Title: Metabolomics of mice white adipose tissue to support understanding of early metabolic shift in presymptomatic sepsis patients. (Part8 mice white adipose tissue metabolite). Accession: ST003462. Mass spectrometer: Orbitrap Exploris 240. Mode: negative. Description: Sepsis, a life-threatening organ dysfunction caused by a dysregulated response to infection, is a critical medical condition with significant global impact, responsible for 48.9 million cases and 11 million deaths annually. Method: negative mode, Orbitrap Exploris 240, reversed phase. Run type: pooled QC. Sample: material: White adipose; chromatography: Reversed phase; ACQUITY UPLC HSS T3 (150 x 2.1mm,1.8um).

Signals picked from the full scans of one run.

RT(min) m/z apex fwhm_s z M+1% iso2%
1.78 309.856 3.9e4 28 - - -
1.78 230.115 3.5e4 4 - - -
1.80 141.912 4.6e4 28 - - -
1.81 163.941 1.6e5 28 - - -
1.81 254.982 1.1e5 4 - - -
1.81 179.936 1.1e5 29 - - -
1.81 303.913 7.6e4 26 - - -
1.81 248.904 7.4e4 26 - - -
1.81 155.910 4.5e4 27 - - -
1.82 322.045 1.9e5 3 - - -
1.82 123.902 1.6e5 28 - - -
1.82 101.941 1.3e5 28 - - -
1.82 125.899 5.8e4 28 - - -
1.82 122.894 5.6e4 18 - - -
1.82 158.908 5.2e4 16 - - -
1.82 374.987 4.4e4 3 - - -
1.82 136.902 3.7e4 28 - - -
1.82 106.944 3.2e4 7 - - -
1.83 348.859 1.6e5 31 - - -
1.83 328.982 1.2e5 3 - - -
1.83 143.935 1.1e5 21 - - -
1.83 250.965 1.1e5 3 - - -
1.83 262.003 8.2e4 4 - - -
1.83 240.937 7.7e4 3 - - -
1.83 419.933 7.3e4 3 - - -
1.83 582.866 6.6e4 3 - - -
1.83 270.010 6.1e4 3 - - -
1.83 217.004 5.7e4 3 - - -
1.83 242.934 4.9e4 3 - - -
1.83 318.953 4.2e4 3 - - -
1.83 378.929 3.9e4 3 - - -
1.83 98.907 3.8e4 26 - - -
1.83 213.918 3.7e4 5 - - -
1.83 160.893 3.5e4 29 - - -
1.83 276.913 3.2e4 3 - - -
1.84 239.903 1.2e5 30 - - -
1.84 136.910 1.2e5 28 - - -
1.84 344.866 6.2e4 47 - - -
1.84 153.900 3.8e4 9 - - -
1.84 205.936 3.6e4 31 - - -
1.85 511.793 9.9e4 29 1 26 -
1.85 91.912 7.5e4 27 - - -
1.85 221.947 5.3e4 23 - - -
1.87 463.794 4.7e4 28 - - -
1.87 212.882 3.4e4 46 - - -
1.88 151.897 4.0e4 15 - - -
1.88 263.866 3.2e4 25 - - -
1.89 422.953 5.2e4 3 - - -
1.90 203.104 1.3e5 3 - - -
1.90 185.884 3.5e4 20 - - -
1.90 210.884 3.4e4 15 - - -
1.92 228.846 8.0e4 28 - - -
1.92 102.934 7.3e4 14 - - -
1.92 85.946 7.2e4 3 - - -
1.92 119.907 6.6e4 3 - - -
1.92 157.863 5.4e4 28 - - -
1.92 230.843 5.3e4 28 - - -
1.92 285.853 4.8e4 27 - - -
1.92 115.921 4.1e4 4 - - -
1.92 295.882 3.9e4 27 - - -
1.92 217.871 3.6e4 9 - - -
1.94 180.900 1.4e5 30 - - -
1.94 175.025 8.9e4 3 - - -
1.94 326.830 6.0e4 14 - - -
1.94 182.897 4.9e4 29 - - -
1.94 263.913 4.5e4 3 - - -
1.94 197.890 3.9e4 12 - - -
1.95 231.871 8.3e4 30 - - -
1.95 168.836 5.4e4 30 - - -
1.95 246.965 3.8e4 29 - - -
1.96 337.994 1.1e5 4 - - -
1.96 172.830 4.7e4 30 - - -
1.96 353.913 4.1e4 4 - - -
1.96 321.930 4.0e4 4 - - -
1.96 355.910 3.6e4 3 - - -
1.97 229.874 2.1e5 30 - - -
1.97 221.842 1.6e5 30 - - -
1.99 267.848 4.2e4 11 - - -
2.00 275.880 4.4e4 28 - - -
2.00 216.872 3.4e4 8 - - -
2.01 165.844 8.7e4 28 - - -
2.02 219.863 2.0e5 27 - - -
2.02 133.907 9.2e4 4 - - -
2.02 211.918 4.2e4 18 - - -
2.04 187.874 1.9e5 28 - - -
2.04 199.899 1.8e5 28 - - -
2.04 189.870 1.4e5 27 - - -
2.04 144.923 1.0e5 7 - - -
2.04 123.878 1.0e5 27 - - -
2.04 173.926 9.5e4 5 - - -
2.04 656.715 7.1e4 25 - - -
2.04 102.934 7.0e4 13 - - -
2.04 169.907 5.7e4 28 - - -
2.04 103.920 4.9e4 29 - - -
2.04 177.845 4.7e4 10 - - -
2.04 203.844 4.2e4 27 - - -
2.04 496.790 3.9e4 29 - - -
2.04 159.860 3.3e4 15 - - -
2.04 257.857 3.3e4 14 - - -
2.04 191.867 3.3e4 28 - - -
2.04 87.925 3.2e4 28 - - -
2.05 336.859 1.5e5 30 - - -
2.05 465.787 9.6e4 29 - - -
2.05 494.790 6.0e4 26 - - -
2.05 484.789 3.4e4 10 - - -
2.09 227.937 2.1e5 5 - - -
2.09 157.968 1.6e5 3 - - -
2.09 245.966 1.4e5 2 - - -
2.09 172.947 9.4e4 4 - - -
2.09 127.957 8.9e4 2 - - -
2.09 234.976 7.4e4 3 - - -
2.09 432.917 3.6e4 3 - - -
2.10 232.975 2.0e5 3 - - -
2.10 187.978 1.7e5 4 - - -
2.10 188.949 1.6e5 5 - - -
2.10 229.972 1.4e5 4 - - -
2.10 229.952 1.4e5 5 - - -
2.10 268.978 1.2e5 4 - - -
2.10 332.900 1.1e5 4 - - -
2.10 144.959 1.1e5 5 - - -
2.10 203.014 1.0e5 3 - - -
2.10 89.028 1.0e5 3 - - -
2.10 377.898 9.7e4 4 1 17 37
2.10 180.917 9.5e4 4 - - -
2.10 89.027 7.5e4 5 - - -
2.10 464.942 6.9e4 3 - - -
2.10 313.004 6.7e4 3 - - -
2.10 115.021 6.5e4 4 - - -
2.10 188.921 6.2e4 4 - - -
2.10 185.963 6.2e4 4 - - -
2.10 375.918 6.2e4 3 - - -
2.10 91.029 6.2e4 3 - - -
2.10 392.885 6.1e4 4 1 24 -
2.10 214.897 5.7e4 4 - - -
2.10 267.944 5.3e4 4 - - -
2.10 376.926 5.2e4 3 - - -
2.10 410.887 5.1e4 4 - - -
2.10 87.009 5.0e4 5 - - -
2.10 227.973 4.6e4 3 - - -
2.10 143.952 4.4e4 6 - - -
2.10 196.957 4.2e4 4 - - -
2.10 334.901 4.2e4 3 - - -
2.10 216.894 4.1e4 4 - - -
2.10 322.872 4.0e4 4 - - -
2.10 201.038 3.8e4 3 - - -
2.10 71.014 3.7e4 5 - - -
2.10 390.906 3.5e4 3 - - -
2.10 221.012 3.4e4 3 - - -
2.11 346.880 1.8e5 5 1 21 -
2.11 231.099 1.3e5 3 - - -
2.11 420.916 1.3e5 4 1 28 -
2.11 169.899 8.2e4 7 - - -
2.11 189.957 5.5e4 7 - - -
2.11 367.869 5.4e4 5 - - -
2.11 89.020 5.0e4 4 - - -
2.11 535.831 4.7e4 4 1 42 -
2.11 273.901 4.2e4 6 - - -
2.13 223.918 1.7e5 7 - - -
2.13 233.947 1.4e5 7 - - -
2.13 262.909 9.9e4 6 - - -
2.13 179.928 7.6e4 7 - - -
2.13 259.910 6.9e4 7 - - -
2.13 225.915 6.2e4 7 - - -
2.13 256.911 6.0e4 7 - - -
2.13 260.909 5.8e4 7 - - -
2.13 171.896 5.3e4 7 - - -
2.13 261.910 3.9e4 7 - - -
2.13 204.993 3.6e4 6 - - -
2.13 217.883 3.6e4 6 - - -
2.13 258.909 3.6e4 6 - - -
2.13 537.808 3.4e4 7 1 32 -
2.14 334.880 7.7e4 7 1 23 40
2.14 422.895 6.0e4 4 - - -
2.14 412.867 4.4e4 4 - - -
2.14 264.912 3.8e4 7 - - -
2.15 379.877 8.7e4 5 1 15 32
2.15 369.848 6.8e4 5 - - -
2.16 136.863 1.3e5 6 - - -
2.16 244.130 8.7e4 4 - - -
2.16 133.906 5.2e4 3 - - -
2.16 334.838 3.7e4 4 - - -
2.16 98.907 3.4e4 13 - - -
2.17 157.872 1.3e5 5 - - -
2.18 155.874 1.9e5 21 - - -
2.21 144.923 1.4e5 15 - - -
2.21 119.908 7.6e4 7 - - -
2.21 199.805 6.7e4 6 - - -
2.21 157.968 6.6e4 4 - - -
2.21 217.119 5.4e4 4 - - -
2.21 115.921 5.3e4 4 - - -
2.21 99.926 5.3e4 2 - - -
2.21 134.895 4.2e4 10 - - -
2.21 177.845 3.7e4 18 - - -
2.30 191.020 5.4e4 7 - - -
2.31 102.934 7.1e4 5 - - -
2.32 123.902 1.6e5 23 - - -
2.32 133.907 1.0e5 24 - - -
2.32 195.907 3.6e4 16 - - -
2.33 129.867 1.7e5 13 - - -
2.33 197.808 1.1e5 12 - - -
